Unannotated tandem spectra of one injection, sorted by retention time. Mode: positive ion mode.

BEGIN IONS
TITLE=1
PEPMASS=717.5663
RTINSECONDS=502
717.5656 100
END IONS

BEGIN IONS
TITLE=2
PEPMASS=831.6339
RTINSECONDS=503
830.7211 4
831.6336 100
END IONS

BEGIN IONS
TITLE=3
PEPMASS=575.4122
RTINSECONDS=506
276.1932 3
573.3940 3
573.4649 4
573.5383 9
575.4121 100
END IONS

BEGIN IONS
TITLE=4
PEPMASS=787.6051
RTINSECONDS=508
197.0796 1
325.3031 1
503.4091 1
785.6572 2
787.6050 100
END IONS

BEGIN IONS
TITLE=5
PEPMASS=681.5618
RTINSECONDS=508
233.1131 2
237.1093 2
678.4761 3
679.4507 3
679.5709 3
681.5640 100
END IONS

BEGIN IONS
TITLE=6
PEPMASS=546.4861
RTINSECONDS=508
226.2137 10
248.1972 8
296.2582 7
546.4877 100
END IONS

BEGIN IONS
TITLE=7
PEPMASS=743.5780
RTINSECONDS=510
175.1479 1
215.1811 1
223.0926 1
325.1513 1
357.2768 3
358.2797 2
399.3232 8
400.3282 1
741.6142 1
743.5798 100
END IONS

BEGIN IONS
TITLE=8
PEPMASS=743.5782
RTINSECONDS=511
149.1285 2
201.1628 1
357.2774 2
358.2791 1
399.3228 5
400.3336 1
743.5793 100
END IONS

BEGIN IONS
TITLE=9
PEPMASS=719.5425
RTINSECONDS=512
251.1238 5
252.1296 1
307.1866 27
308.1899 3
421.2544 23
422.2583 4
435.3473 3
436.3457 1
489.3920 1
549.4124 13
550.4134 4
551.4174 1
719.5425 100
END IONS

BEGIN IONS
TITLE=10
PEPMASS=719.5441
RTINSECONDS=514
251.1233 4
252.1262 1
307.1865 33
308.1927 6
421.2559 20
422.2586 4
423.2682 1
435.3421 3
436.3469 1
465.3559 1
549.4120 14
550.4183 4
551.4215 1
719.5436 100
END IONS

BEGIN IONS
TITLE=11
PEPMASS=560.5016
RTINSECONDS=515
163.0688 2
560.4999 100
END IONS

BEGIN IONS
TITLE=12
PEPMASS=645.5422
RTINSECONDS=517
349.2339 4
435.3478 10
505.4203 3
604.5031 4
643.5120 3
645.5432 100
END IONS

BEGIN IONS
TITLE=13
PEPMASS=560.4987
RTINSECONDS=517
559.3730 12
560.5015 100
END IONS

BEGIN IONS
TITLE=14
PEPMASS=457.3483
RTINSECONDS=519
181.0798 5
255.1214 5
457.3503 100
END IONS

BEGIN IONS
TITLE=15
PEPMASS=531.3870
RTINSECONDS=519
193.0817 3
529.2809 2
529.3667 5
531.3859 100
END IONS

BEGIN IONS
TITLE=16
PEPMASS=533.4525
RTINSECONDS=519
531.3860 60
533.4535 100
END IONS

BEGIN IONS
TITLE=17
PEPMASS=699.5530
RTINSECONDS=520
197.0743 3
699.5507 100
END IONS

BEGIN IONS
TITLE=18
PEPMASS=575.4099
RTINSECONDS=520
531.4351 3
573.4828 100
575.4081 75
END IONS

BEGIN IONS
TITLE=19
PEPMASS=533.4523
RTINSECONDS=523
311.1436 4
531.3848 100
533.4519 12
END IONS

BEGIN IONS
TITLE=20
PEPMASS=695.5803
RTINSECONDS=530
693.4755 16
693.5563 13
695.5797 100
END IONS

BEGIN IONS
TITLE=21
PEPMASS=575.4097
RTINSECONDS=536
195.1039 3
276.2355 4
324.2888 9
573.3198 3
573.3969 5
575.4127 100
END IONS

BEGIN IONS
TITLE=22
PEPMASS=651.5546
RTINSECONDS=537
372.3142 2
649.4478 14
649.5397 2
651.5515 100
END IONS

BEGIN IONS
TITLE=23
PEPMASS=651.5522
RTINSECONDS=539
648.5316 5
649.4489 36
651.5514 100
END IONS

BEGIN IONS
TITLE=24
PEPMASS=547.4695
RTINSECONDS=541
545.4042 78
547.4692 100
END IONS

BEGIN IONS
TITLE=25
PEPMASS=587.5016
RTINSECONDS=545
545.4563 4
587.5032 100
END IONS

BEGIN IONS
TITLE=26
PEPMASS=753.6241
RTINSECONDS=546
453.3172 4
751.5226 8
751.6047 5
753.6241 100
END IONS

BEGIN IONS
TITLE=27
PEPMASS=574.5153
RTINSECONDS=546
161.1321 2
245.2240 2
263.2368 3
324.2854 5
574.5159 100
END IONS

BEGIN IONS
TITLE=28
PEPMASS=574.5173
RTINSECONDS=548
324.2864 8
574.5176 100
END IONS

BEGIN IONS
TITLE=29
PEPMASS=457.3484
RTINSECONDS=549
197.0809 5
457.3503 100
END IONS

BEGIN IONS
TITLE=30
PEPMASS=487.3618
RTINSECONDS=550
181.0825 4
487.3601 100
END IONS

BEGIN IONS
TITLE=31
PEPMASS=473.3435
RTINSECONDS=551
471.3243 6
473.3443 100
END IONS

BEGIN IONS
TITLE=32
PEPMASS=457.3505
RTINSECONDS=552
179.6795 5
455.3370 6
457.3500 100
END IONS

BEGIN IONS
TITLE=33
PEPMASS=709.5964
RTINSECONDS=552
707.5005 5
707.5801 2
709.5970 100
END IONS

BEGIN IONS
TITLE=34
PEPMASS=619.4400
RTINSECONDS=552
181.0813 5
616.5320 6
617.4219 8
619.4419 100
END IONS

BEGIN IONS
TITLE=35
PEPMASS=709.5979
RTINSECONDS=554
409.3018 2
707.4959 6
707.5858 5
709.5956 100
END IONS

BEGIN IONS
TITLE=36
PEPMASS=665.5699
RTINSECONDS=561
343.2590 1
364.2486 1
597.4844 1
598.4809 1
662.5415 4
663.4658 5
663.5450 3
665.5704 100
END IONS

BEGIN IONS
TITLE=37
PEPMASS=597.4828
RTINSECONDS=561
221.1149 2
299.1942 16
343.2583 100
344.2616 27
345.2606 4
597.4810 18
END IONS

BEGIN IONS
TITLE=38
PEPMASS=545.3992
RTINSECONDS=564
545.3296 5
545.4030 100
END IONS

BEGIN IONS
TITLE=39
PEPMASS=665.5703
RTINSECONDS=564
197.0791 1
237.1054 1
269.1393 1
343.2558 2
363.2549 1
364.2597 1
383.2910 1
464.3766 2
661.5356 1
662.5388 13
663.4652 9
663.5497 4
665.5701 100
END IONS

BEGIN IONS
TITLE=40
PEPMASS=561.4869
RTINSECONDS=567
559.3823 5
561.4869 100
END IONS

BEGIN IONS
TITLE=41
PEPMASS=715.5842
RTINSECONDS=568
417.2955 23
601.5347 8
602.5217 7
715.5892 100
END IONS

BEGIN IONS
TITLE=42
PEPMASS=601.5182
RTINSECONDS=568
601.4365 7
601.5169 100
END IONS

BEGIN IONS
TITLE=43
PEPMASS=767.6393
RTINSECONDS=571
765.5399 4
765.6205 10
767.6378 100
END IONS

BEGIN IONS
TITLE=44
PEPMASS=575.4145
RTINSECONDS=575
209.0803 5
268.2621 9
299.3016 5
352.3570 5
575.4133 100
END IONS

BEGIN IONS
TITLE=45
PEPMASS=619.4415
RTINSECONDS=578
322.3134 5
540.0240 5
619.4404 100
END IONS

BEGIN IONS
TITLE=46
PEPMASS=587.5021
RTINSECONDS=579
305.2438 5
587.5019 100
END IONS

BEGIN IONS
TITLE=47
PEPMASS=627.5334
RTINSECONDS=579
181.0798 3
209.0781 2
295.1463 2
327.2281 7
343.2612 5
344.2602 2
345.2758 16
346.2834 3
585.4786 2
625.5130 7
627.5349 100
END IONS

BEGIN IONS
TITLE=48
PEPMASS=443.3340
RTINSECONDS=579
443.2532 3
443.3347 100
END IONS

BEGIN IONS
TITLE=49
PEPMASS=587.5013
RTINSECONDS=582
305.2444 2
587.5004 100
END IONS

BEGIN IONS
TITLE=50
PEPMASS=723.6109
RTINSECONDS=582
721.4730 8
721.6118 9
723.6160 100
END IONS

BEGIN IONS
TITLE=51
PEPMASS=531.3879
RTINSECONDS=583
529.3803 3
529.4257 3
531.3888 100
END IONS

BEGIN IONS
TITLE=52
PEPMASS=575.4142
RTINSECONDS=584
573.3976 6
575.4135 100
END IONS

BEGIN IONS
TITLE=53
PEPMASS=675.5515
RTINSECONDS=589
325.3137 14
377.2667 23
673.5787 9
675.5569 100
END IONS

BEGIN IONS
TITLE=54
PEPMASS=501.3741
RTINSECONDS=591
499.3460 6
501.3767 100
END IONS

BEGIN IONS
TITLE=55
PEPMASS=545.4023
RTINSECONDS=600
543.3774 6
545.4011 100
END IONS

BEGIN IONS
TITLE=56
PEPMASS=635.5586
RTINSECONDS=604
327.2274 1
357.2744 1
633.4542 8
635.5591 100
END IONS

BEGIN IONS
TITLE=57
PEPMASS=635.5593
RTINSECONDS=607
327.2231 1
357.2695 1
633.4527 4
635.5590 100
END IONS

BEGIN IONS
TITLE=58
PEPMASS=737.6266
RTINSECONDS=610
735.6140 7
737.6265 100
END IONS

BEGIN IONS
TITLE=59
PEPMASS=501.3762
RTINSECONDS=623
501.3748 100
END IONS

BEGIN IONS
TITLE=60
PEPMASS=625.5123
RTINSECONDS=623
197.0800 5
237.1081 4
313.2074 5
357.2725 100
358.2734 13
371.2877 10
622.0234 6
623.0343 5
625.5134 24
END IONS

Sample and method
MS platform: maXis
Run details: method: LC-MS/MS, maXis Q-ToF, positive mode; run type: standard; material: synthetic acyl ester mixture with fatty acid C19:0
Project: Synthetic mixtures of acyl esters
Repository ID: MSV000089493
